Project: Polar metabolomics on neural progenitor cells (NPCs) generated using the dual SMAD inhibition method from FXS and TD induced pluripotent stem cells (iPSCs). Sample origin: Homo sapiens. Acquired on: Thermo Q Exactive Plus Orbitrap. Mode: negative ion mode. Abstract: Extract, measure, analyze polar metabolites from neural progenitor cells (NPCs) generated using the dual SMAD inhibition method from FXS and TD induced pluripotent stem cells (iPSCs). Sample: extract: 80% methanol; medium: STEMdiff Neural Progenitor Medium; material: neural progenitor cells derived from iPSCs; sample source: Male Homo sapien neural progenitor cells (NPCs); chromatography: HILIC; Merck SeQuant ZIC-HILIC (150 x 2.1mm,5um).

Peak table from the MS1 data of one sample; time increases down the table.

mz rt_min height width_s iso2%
169.061 4.18 1.7e5 10 -
174.049 4.18 1.7e5 11 -
165.030 4.18 1.6e5 9 -
339.132 4.18 1.5e5 9 -
325.117 4.18 1.4e5 9 -
295.106 4.18 1.4e5 10 -
442.213 4.18 4.7e5 14 -
106.036 4.20 4.0e5 13 -
394.067 4.22 2.4e5 15 -
304.084 4.22 2.4e5 18 -
443.205 4.23 1.9e5 16 -
431.189 4.23 1.3e5 26 -
463.192 4.25 9.0e5 17 -
498.041 4.25 1.6e5 23 -
223.100 4.25 1.4e5 16 -
117.019 4.27 1.1e6 6 -
260.094 4.27 5.6e5 21 -
106.043 4.27 4.8e5 16 -
127.014 4.27 2.8e5 53 -
101.034 4.27 2.4e5 38 -
106.029 4.27 2.3e5 7 -
162.041 4.27 2.1e5 16 -
165.066 4.27 2.0e5 8 -
206.057 4.27 1.8e5 7 -
220.110 4.27 1.7e5 7 -
106.043 4.30 4.3e5 17 -
215.057 4.30 3.5e5 11 -
192.041 4.30 2.7e5 71 -
214.092 4.30 2.7e5 10 -
145.014 4.30 2.4e5 10 -
195.067 4.30 2.4e5 17 -
120.032 4.30 2.3e5 20 -
122.043 4.30 2.2e5 6 -
71.012 4.30 2.2e5 16 -
203.068 4.30 2.1e5 13 -
209.067 4.30 2.0e5 11 -
102.055 4.30 1.8e5 10 -
213.053 4.30 1.6e5 6 -
185.065 4.30 1.4e5 6 -
439.212 4.32 6.9e5 14 -
94.037 4.32 2.1e5 7 -
110.974 4.34 5.4e5 13 -
410.113 4.34 2.8e5 11 -
117.020 4.37 1.0e6 8 -
189.003 4.37 5.6e5 17 -
461.194 4.39 2.6e5 15 -
211.082 4.39 1.3e5 6 -
249.055 4.41 4.6e5 20 -
109.051 4.41 2.0e5 17 -
178.025 4.41 1.9e5 14 -
321.081 4.42 1.6e5 21 -
445.200 4.44 3.4e5 12 -
207.052 4.44 2.8e5 45 -
129.018 4.44 2.3e5 7 -
148.087 4.44 2.2e5 13 -
322.077 4.46 6.6e5 20 -
146.081 4.46 3.5e5 18 -
137.060 4.46 3.3e5 164 -
73.028 4.46 2.8e5 45 -
281.099 4.46 2.6e5 17 -
142.061 4.46 2.1e5 9 -
219.100 4.46 2.0e5 6 -
100.998 4.48 9.4e5 24 -
145.015 4.48 2.0e5 7 -
192.052 4.48 1.9e5 10 -
223.083 4.48 1.9e5 6 -
133.014 4.48 1.8e5 6 -
131.009 4.48 1.7e5 9 -
233.079 4.48 1.4e5 4 -
400.055 4.51 3.6e5 22 -
262.067 4.51 1.9e5 18 -
459.197 4.51 1.6e5 16 -
94.037 4.53 2.0e5 20 -
243.081 4.53 1.5e5 16 -
88.039 4.56 9.4e5 45 -
240.085 4.56 6.2e5 14 -
170.996 4.56 2.7e5 50 -
103.998 4.56 1.9e5 11 -
82.953 4.60 4.5e5 11 -
392.069 4.60 2.0e5 22 -
148.006 4.60 2.0e5 9 -
150.049 4.60 1.3e5 7 -
106.048 4.63 4.5e5 73 -
106.044 4.63 3.8e5 10 -
122.024 4.63 2.6e5 53 -
96.019 4.63 2.4e5 18 -
103.029 4.63 2.3e5 41 -
166.017 4.63 1.9e5 6 -
181.050 4.65 6.1e5 17 -
215.057 4.65 3.2e5 33 -
163.050 4.65 2.3e5 14 -
153.041 4.65 2.2e5 16 -
96.976 4.65 2.1e5 24 -
102.055 4.65 1.9e5 17 -
133.014 4.65 1.7e5 10 -
195.088 4.65 1.6e5 6 -
162.959 4.65 1.4e5 6 -
174.049 4.65 1.4e5 6 -
80.024 4.67 1.8e5 23 -
154.946 4.67 1.8e5 6 -
